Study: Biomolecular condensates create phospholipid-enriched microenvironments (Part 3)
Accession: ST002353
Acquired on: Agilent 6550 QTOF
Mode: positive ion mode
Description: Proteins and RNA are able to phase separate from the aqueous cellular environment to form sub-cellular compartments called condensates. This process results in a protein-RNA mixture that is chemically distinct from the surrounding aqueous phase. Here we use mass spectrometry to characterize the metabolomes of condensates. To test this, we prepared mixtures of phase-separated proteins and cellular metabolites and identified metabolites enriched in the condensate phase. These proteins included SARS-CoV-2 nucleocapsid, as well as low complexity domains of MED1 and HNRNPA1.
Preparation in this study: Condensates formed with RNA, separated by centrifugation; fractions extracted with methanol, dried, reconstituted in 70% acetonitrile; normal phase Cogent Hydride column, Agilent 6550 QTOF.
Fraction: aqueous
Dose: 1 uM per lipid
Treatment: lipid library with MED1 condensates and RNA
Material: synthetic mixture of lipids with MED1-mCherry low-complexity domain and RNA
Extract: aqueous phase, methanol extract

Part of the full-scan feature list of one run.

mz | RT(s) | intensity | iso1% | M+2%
265.252 | 66 | 1.8e4 | - | -
623.328 | 67 | 3.8e4 | - | -
251.200 | 69 | 2.1e4 | - | -
368.255 | 70 | 3.8e4 | - | -
370.259 | 70 | 3.1e4 | - | -
221.175 | 70 | 2.4e4 | - | -
308.280 | 70 | 2.1e4 | - | -
161.096 | 70 | 2.1e4 | - | -
267.160 | 70 | 1.9e4 | - | -
901.237 | 71 | 3.2e4 | - | -
322.133 | 71 | 2.7e4 | - | -
211.133 | 71 | 2.2e4 | - | -
259.157 | 71 | 2.1e4 | - | -
344.282 | 71 | 1.9e4 | - | -
223.169 | 72 | 2.5e4 | - | -
322.295 | 72 | 2.1e4 | - | -
305.271 | 72 | 2.0e4 | - | -
239.161 | 73 | 3.3e4 | - | -
342.228 | 73 | 3.2e4 | - | -
286.239 | 73 | 2.2e4 | - | -
230.175 | 73 | 2.2e4 | - | -
338.234 | 73 | 2.2e4 | - | -
243.195 | 73 | 1.9e4 | - | -
381.986 | 74 | 3.1e4 | - | -
711.345 | 77 | 3.1e4 | - | -
853.378 | 77 | 3.0e4 | - | -
739.377 | 77 | 2.5e4 | - | -
683.314 | 78 | 2.3e4 | 36 | -
1336.575 | 78 | 1.0e4 | 170 | -
713.358 | 78 | 8.6e3 | - | -
753.355 | 78 | 7.1e3 | - | -
30.612 | 79 | 1.3e4 | - | -
30.553 | 79 | 1.2e4 | - | -
31.676 | 79 | 1.2e4 | - | -
678.324 | 79 | 7.2e3 | - | -
902.898 | 80 | 3.4e4 | - | -
31.497 | 80 | 2.3e4 | - | -
31.556 | 80 | 2.2e4 | - | -
623.386 | 80 | 2.2e4 | 41 | -
31.616 | 80 | 1.8e4 | - | -
655.284 | 80 | 1.7e4 | - | -
695.444 | 80 | 1.7e4 | 48 | -
1342.925 | 80 | 1.6e4 | 91 | -
31.437 | 80 | 1.6e4 | - | -
627.251 | 80 | 1.1e4 | - | -
685.327 | 80 | 8.3e3 | - | -
650.292 | 80 | 7.2e3 | - | -
725.325 | 80 | 7.2e3 | - | -
586.439 | 81 | 1.4e4 | - | -
547.459 | 81 | 1.2e4 | - | -
611.184 | 81 | 1.0e4 | - | -
607.391 | 81 | 8.6e3 | - | -
907.350 | 81 | 8.4e3 | - | -
197.154 | 81 | 8.3e3 | - | -
657.297 | 81 | 7.9e3 | - | -
548.504 | 81 | 7.7e3 | - | -
487.333 | 82 | 3.4e4 | - | -
592.129 | 82 | 3.0e4 | - | -
647.459 | 82 | 2.2e4 | 48 | -
457.285 | 82 | 1.7e4 | - | -
253.216 | 82 | 6.6e3 | - | -
372.239 | 82 | 6.5e3 | - | -
229.179 | 82 | 5.8e3 | - | -
281.248 | 83 | 2.0e4 | - | -
767.507 | 85 | 3.7e4 | - | -
407.302 | 86 | 2.5e4 | - | -
696.234 | 87 | 3.5e4 | - | -
254.212 | 87 | 3.4e4 | - | -
193.159 | 87 | 3.3e4 | - | -
211.170 | 87 | 3.3e4 | - | -
561.496 | 91 | 2.7e4 | - | -
408.305 | 91 | 2.5e4 | - | -
432.237 | 92 | 3.8e4 | - | -
410.372 | 92 | 2.5e4 | - | -
595.421 | 92 | 2.1e4 | - | -
334.307 | 93 | 3.4e4 | - | -
308.288 | 93 | 2.0e4 | - | -
412.386 | 93 | 1.8e4 | - | -
871.380 | 93 | 1.8e4 | - | -
927.427 | 93 | 1.5e4 | - | -
378.327 | 94 | 3.4e4 | - | -
508.455 | 94 | 3.4e4 | - | -
329.194 | 94 | 2.4e4 | - | -
409.374 | 94 | 2.0e4 | - | -
408.364 | 94 | 2.0e4 | - | -
373.348 | 94 | 2.0e4 | - | -
363.309 | 95 | 2.5e4 | - | -
336.201 | 95 | 1.7e4 | - | -
341.266 | 95 | 1.5e4 | - | -
372.272 | 95 | 1.5e4 | - | -
428.378 | 95 | 1.3e4 | - | -
279.228 | 95 | 1.3e4 | - | -
579.508 | 96 | 3.7e4 | 40 | -
444.333 | 96 | 3.1e4 | - | -
149.019 | 96 | 2.4e4 | - | -
382.293 | 96 | 2.2e4 | - | -
387.321 | 96 | 1.6e4 | - | -
209.186 | 96 | 1.4e4 | - | -
598.517 | 96 | 1.4e4 | - | -
930.192 | 96 | 1.4e4 | - | -
721.507 | 96 | 1.2e4 | - | -
380.276 | 96 | 1.2e4 | - | -
275.163 | 96 | 1.0e4 | - | -
203.105 | 96 | 1.0e4 | - | -
252.238 | 96 | 9.8e3 | - | -
595.503 | 97 | 3.5e4 | - | -
242.211 | 97 | 3.3e4 | - | -
255.204 | 97 | 3.1e4 | - | -
388.341 | 97 | 2.7e4 | - | -
443.336 | 97 | 2.4e4 | - | -
175.146 | 97 | 2.3e4 | - | -
122.096 | 97 | 2.0e4 | - | -
286.242 | 97 | 1.9e4 | - | -
237.183 | 97 | 1.9e4 | - | -
211.131 | 97 | 1.7e4 | - | -
311.255 | 97 | 1.6e4 | - | -
291.260 | 97 | 1.6e4 | - | -
199.168 | 97 | 1.5e4 | - | -
141.090 | 97 | 1.5e4 | - | -
611.497 | 97 | 1.5e4 | - | -
230.173 | 97 | 1.5e4 | - | -
236.164 | 97 | 1.4e4 | - | -
200.127 | 97 | 1.3e4 | - | -
155.104 | 97 | 1.2e4 | - | -
277.246 | 97 | 1.1e4 | - | -
185.152 | 97 | 1.1e4 | - | -
193.120 | 97 | 1.0e4 | - | -
388.304 | 97 | 1.0e4 | - | -
171.101 | 97 | 9.9e3 | - | -
282.205 | 97 | 9.7e3 | - | -
219.173 | 97 | 9.4e3 | - | -
267.228 | 97 | 9.3e3 | - | -
318.191 | 97 | 8.7e3 | - | -
123.079 | 98 | 3.8e4 | - | -
254.175 | 98 | 3.5e4 | - | -
613.512 | 98 | 3.5e4 | 41 | -
95.084 | 98 | 2.7e4 | - | -
309.208 | 98 | 2.7e4 | - | -
250.177 | 98 | 2.6e4 | - | -
195.136 | 98 | 2.6e4 | - | -
97.064 | 98 | 2.5e4 | - | -
629.152 | 98 | 2.4e4 | - | -
169.085 | 98 | 2.1e4 | - | -
213.184 | 98 | 2.0e4 | - | -
213.148 | 98 | 1.9e4 | - | -
197.152 | 98 | 1.9e4 | - | -
313.236 | 98 | 1.9e4 | - | -
89.069 | 98 | 1.8e4 | - | -
285.208 | 98 | 1.7e4 | - | -
323.184 | 98 | 1.7e4 | - | -
223.168 | 98 | 1.7e4 | - | -
171.137 | 98 | 1.7e4 | - | -
370.258 | 98 | 1.6e4 | - | -
167.106 | 98 | 1.6e4 | - | -
593.488 | 98 | 1.6e4 | - | -
271.224 | 98 | 1.5e4 | - | -
149.058 | 98 | 1.5e4 | - | -
364.283 | 98 | 1.5e4 | - | -
217.106 | 98 | 1.5e4 | - | -
121.100 | 98 | 1.5e4 | - | -
314.269 | 98 | 1.5e4 | - | -
212.166 | 98 | 1.5e4 | - | -
342.226 | 98 | 1.5e4 | - | -
325.272 | 98 | 1.5e4 | - | -
285.239 | 98 | 1.4e4 | - | -
246.170 | 98 | 1.4e4 | - | -
355.284 | 98 | 1.4e4 | - | -
229.144 | 98 | 1.4e4 | - | -
316.210 | 98 | 1.4e4 | - | -
227.127 | 98 | 1.4e4 | - | -
111.079 | 98 | 1.4e4 | - | -
153.090 | 98 | 1.4e4 | - | -
197.116 | 98 | 1.3e4 | - | -
253.179 | 98 | 1.3e4 | - | -
179.105 | 98 | 1.3e4 | - | -
137.095 | 98 | 1.3e4 | - | -
123.116 | 98 | 1.3e4 | - | -
215.127 | 98 | 1.3e4 | - | -
276.158 | 98 | 1.3e4 | - | -
199.133 | 98 | 1.3e4 | - | -
281.209 | 98 | 1.3e4 | - | -
322.293 | 98 | 1.3e4 | - | -
259.155 | 98 | 1.2e4 | - | -
235.168 | 98 | 1.2e4 | - | -
265.180 | 98 | 1.2e4 | - | -
139.074 | 98 | 1.2e4 | - | -
341.303 | 98 | 1.2e4 | - | -
165.089 | 98 | 1.1e4 | - | -
581.489 | 98 | 1.1e4 | - | -
344.278 | 98 | 1.1e4 | - | -
328.211 | 98 | 1.1e4 | - | -
283.188 | 98 | 1.1e4 | - | -
163.074 | 98 | 1.1e4 | - | -
269.139 | 98 | 1.1e4 | - | -
221.151 | 98 | 1.1e4 | - | -
115.074 | 98 | 1.0e4 | - | -
222.119 | 98 | 1.0e4 | - | -
161.094 | 98 | 1.0e4 | - | -
223.133 | 98 | 1.0e4 | - | -
207.136 | 98 | 9.9e3 | - | -
